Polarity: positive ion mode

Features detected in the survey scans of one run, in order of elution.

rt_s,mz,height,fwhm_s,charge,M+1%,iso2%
255,186.959,3.2e1,19,-,-,-
255,169.979,1.3e1,2,-,-,-
256,449.112,1.8e1,3,-,-,-
256,102.013,6.1e0,7,-,-,-
256,111.020,3.0e1,7,-,-,-
256,946.158,1.4e1,4,-,-,-
256,757.231,1.1e1,5,-,-,-
256,646.116,9.1e0,3,-,-,-
256,140.995,3.0e0,5,-,-,-
257,601.107,7.1e0,5,-,-,-
257,552.323,1.6e1,2,-,-,-
258,619.129,1.6e1,3,-,-,-
258,184.980,9.1e0,5,-,-,-
259,110.022,1.2e1,5,-,-,-
259,169.984,8.1e0,6,-,-,-
259,435.240,6.1e0,4,-,-,-
260,102.035,4.1e0,4,-,-,-
260,594.155,4.1e0,3,-,-,-
261,114.973,1.2e1,6,-,-,-
261,145.929,8.1e0,4,-,-,-
262,158.003,1.4e1,5,-,-,-
262,112.958,7.1e0,4,-,-,-
262,197.081,1.7e1,3,-,-,-
263,171.994,6.1e0,3,-,-,-
263,100.016,4.1e0,5,-,-,-
263,182.989,9.1e0,4,-,-,-
264,788.476,1.3e1,4,-,-,-
264,143.108,1.0e1,4,-,-,-
264,110.016,1.0e1,9,-,-,-
265,840.132,3.3e1,3,-,-,-
265,623.131,2.5e1,4,-,-,-
265,559.054,2.1e1,4,-,-,-
265,112.024,1.0e1,4,-,-,-
265,102.095,9.0e0,4,-,-,-
265,1303.277,3.2e1,4,-,-,-
265,577.171,1.4e1,5,-,-,-
266,580.178,1.2e1,2,-,-,-
268,593.152,8.6e0,6,-,-,-
268,140.990,4.9e0,3,-,-,-
268,142.958,4.1e0,4,-,-,-
